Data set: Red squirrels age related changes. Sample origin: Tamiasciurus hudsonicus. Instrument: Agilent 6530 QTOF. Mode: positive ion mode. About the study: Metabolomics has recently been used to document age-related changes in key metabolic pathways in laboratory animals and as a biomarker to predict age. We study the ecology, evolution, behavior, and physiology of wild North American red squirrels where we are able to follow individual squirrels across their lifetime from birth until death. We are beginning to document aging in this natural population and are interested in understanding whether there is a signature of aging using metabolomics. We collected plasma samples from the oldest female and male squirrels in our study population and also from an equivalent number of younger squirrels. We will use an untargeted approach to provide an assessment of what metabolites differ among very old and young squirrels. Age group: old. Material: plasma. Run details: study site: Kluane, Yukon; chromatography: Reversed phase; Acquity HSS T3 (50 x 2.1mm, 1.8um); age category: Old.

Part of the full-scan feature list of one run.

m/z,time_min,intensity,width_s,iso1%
533.236,11.76,5.4e3,5,31
209.116,11.78,4.0e3,6,-
297.169,11.79,6.7e3,6,19
340.178,11.80,4.3e3,4,-
657.366,11.80,3.4e3,4,34
584.295,11.84,2.9e3,5,100
190.087,11.85,5.2e3,5,-
584.543,11.85,4.2e3,4,-
223.096,11.86,3.3e3,22,-
191.085,11.87,9.4e3,5,13
213.067,11.87,4.5e3,6,-
142.966,11.91,4.5e3,189,-
183.100,11.92,7.0e3,6,13
143.107,11.92,4.1e3,6,-
125.097,11.93,3.1e3,6,-
227.128,11.96,1.0e4,11,18
230.176,11.97,3.7e3,4,28
269.136,11.99,5.1e3,8,-
211.132,11.99,4.1e3,6,23
297.168,12.01,1.5e4,10,15
239.163,12.01,5.0e3,6,16
298.170,12.01,3.0e3,9,29
292.212,12.02,3.2e3,5,25
245.139,12.03,7.0e3,10,17
142.041,12.03,3.8e3,9,-
361.141,12.04,9.5e3,5,21
143.960,12.06,4.2e3,20,-
223.095,12.07,3.3e3,7,-
184.991,12.08,4.0e3,33,-
177.056,12.11,6.2e3,6,-
184.992,12.18,4.3e3,22,-
308.154,12.22,7.0e3,6,24
362.192,12.23,3.6e3,5,44
351.201,12.23,3.0e3,3,30
297.168,12.25,7.9e3,5,17
253.143,12.27,7.8e3,5,-
209.117,12.27,5.3e3,8,-
493.245,12.27,3.1e3,5,29
151.076,12.28,8.4e3,10,-
551.247,12.28,7.2e3,5,30
317.212,12.29,5.6e3,5,25
299.199,12.29,3.2e3,4,-
201.112,12.30,3.3e3,6,-
249.112,12.31,7.9e3,4,16
334.223,12.32,3.8e3,7,-
223.095,12.32,1.4e4,5,-
251.134,12.33,6.2e3,3,-
183.102,12.33,5.5e3,6,-
416.265,12.37,1.3e4,5,24
197.116,12.38,3.7e3,9,-
142.159,12.45,9.1e3,6,14
319.117,12.45,5.4e3,4,18
238.141,12.46,3.8e3,5,-
195.100,12.47,1.4e4,5,-
155.107,12.47,8.8e3,5,17
221.116,12.48,5.3e3,5,-
336.221,12.48,4.8e3,5,28
262.148,12.48,3.8e3,6,-
308.154,12.51,3.3e3,6,-
143.963,12.56,4.8e3,3,-
142.966,12.61,5.5e3,193,-
369.154,12.63,7.5e3,6,18
384.205,12.63,3.5e3,4,33
225.112,12.67,4.9e3,7,-
713.289,12.68,9.5e3,14,-
265.061,12.69,1.4e4,5,14
243.079,12.69,1.3e4,5,14
297.169,12.72,7.7e3,5,17
713.790,12.72,6.6e3,14,60
724.280,12.72,3.6e3,13,78
397.150,12.77,3.7e3,4,24
181.121,12.77,3.1e3,7,21
531.223,12.77,3.7e3,5,32
491.229,12.78,6.0e3,5,36
315.197,12.79,4.9e3,6,24
379.212,12.82,2.0e4,5,25
582.805,12.86,3.4e3,5,79
215.105,12.87,1.1e4,5,12
175.112,12.87,3.4e3,6,17
477.249,12.87,7.0e3,5,34
535.251,12.87,3.2e3,5,33
253.142,12.88,1.1e4,5,15
195.136,12.90,3.1e3,5,-
97.969,12.94,5.7e3,295,-
221.118,12.97,3.0e3,8,-
157.122,12.99,6.6e3,6,11
139.111,13.00,6.2e3,6,-
197.116,13.00,5.6e3,6,-
297.168,13.01,8.3e3,6,16
209.116,13.02,5.5e3,7,-
166.086,13.07,7.6e3,5,18
216.124,13.10,6.6e3,5,15
238.106,13.10,4.6e3,6,-
143.960,13.12,5.2e3,69,-
459.238,13.12,3.3e3,5,26
535.252,13.12,5.8e3,4,28
283.205,13.12,3.9e3,3,-
477.249,13.13,4.3e3,5,34
531.221,13.13,3.0e3,5,32
207.135,13.17,6.4e3,6,18
469.204,13.17,3.2e3,5,-
225.111,13.17,1.2e4,7,13
185.118,13.17,5.3e3,6,-
469.209,13.17,3.2e3,6,27
315.230,13.17,3.1e3,5,-
409.184,13.18,1.8e4,5,24
314.233,13.18,1.5e4,5,-
175.148,13.18,3.5e3,4,-
193.159,13.19,6.5e3,5,-
539.250,13.20,2.9e3,5,31
202.144,13.27,7.8e3,5,-
224.126,13.28,8.4e3,6,-
297.168,13.30,3.2e3,6,29
166.087,13.32,1.3e4,5,14
251.129,13.32,3.8e3,7,-
177.090,13.32,3.1e3,5,-
155.107,13.33,3.1e3,7,-
237.114,13.34,4.4e3,3,-
149.003,13.34,3.2e3,301,-
181.122,13.35,6.2e3,8,-
203.105,13.36,5.2e3,6,13
253.143,13.36,3.1e3,6,24
143.959,13.42,5.5e3,19,-
221.117,13.42,3.6e3,7,18
422.129,13.43,9.1e3,5,55
184.988,13.43,4.9e3,5,-
423.126,13.44,3.1e3,4,49
139.965,13.47,3.1e3,206,-
110.009,13.47,4.3e3,389,-
227.126,13.51,3.3e3,6,-
251.127,13.52,9.2e3,6,15
295.159,13.53,3.6e3,5,19
184.991,13.56,4.7e3,81,-
297.168,13.58,7.5e3,8,19
361.202,13.59,1.3e4,5,23
231.159,13.59,8.4e3,5,17
213.148,13.59,4.8e3,5,17
383.185,13.59,3.6e3,8,31
195.138,13.60,1.0e4,5,14
149.132,13.60,7.3e3,5,14
537.265,13.66,4.7e3,6,34
537.269,13.67,4.6e3,8,-
383.173,13.69,3.9e3,6,-
165.126,13.69,2.9e3,5,-
223.132,13.70,1.0e4,6,-
236.072,13.70,7.5e3,5,-
214.090,13.70,6.7e3,5,-
183.138,13.70,5.6e3,5,-
422.130,13.72,1.5e4,5,60
139.019,13.72,3.6e3,6,-
276.056,13.72,3.5e3,6,-
133.065,13.72,1.2e4,6,-
246.022,13.72,1.1e4,6,15
230.050,13.72,9.2e3,6,16
136.043,13.72,4.5e3,5,-
235.029,13.72,3.9e3,6,-
277.041,13.73,8.5e3,6,-
151.077,13.73,7.0e3,6,15
287.050,13.73,4.5e3,6,-
281.140,13.73,4.3e3,5,19
136.045,13.73,4.3e3,5,-
253.070,13.74,3.3e3,5,-
187.133,13.75,1.8e4,5,12
169.122,13.75,6.0e3,6,-
295.153,13.75,5.2e3,7,19
109.101,13.75,3.0e3,5,-
253.142,13.76,1.5e4,6,14
127.111,13.76,3.8e3,6,-
213.149,13.76,3.7e3,7,-
211.130,13.76,3.2e3,9,-
180.102,13.77,8.6e3,5,12
249.112,13.77,3.3e3,6,-
411.200,13.80,3.7e3,10,26
477.249,13.87,4.0e3,6,30
517.243,13.87,3.3e3,5,32
283.205,13.87,3.2e3,5,28
409.185,13.91,4.1e3,7,28
193.156,13.91,3.0e3,5,-
203.129,13.92,1.5e4,5,11
348.238,13.94,4.0e3,6,28
537.268,14.02,7.3e3,6,33
461.254,14.02,3.5e3,6,35
479.264,14.02,7.4e3,6,29
265.088,14.02,4.3e3,5,-
287.070,14.02,3.7e3,5,-
447.172,14.02,2.9e3,5,25
747.408,14.03,1.5e4,4,47
251.126,14.03,9.9e3,6,14
281.139,14.05,6.0e3,5,-
249.113,14.06,4.2e3,6,-
223.131,14.06,3.4e3,14,-
253.143,14.08,8.8e3,5,-
213.149,14.09,3.8e3,5,-
235.131,14.09,3.1e3,3,-
711.284,14.10,3.9e3,8,-
337.237,14.11,5.6e3,6,25
291.123,14.11,4.5e3,4,-
367.209,14.11,4.2e3,9,21
283.206,14.12,1.2e4,5,24
459.238,14.12,1.0e4,5,32
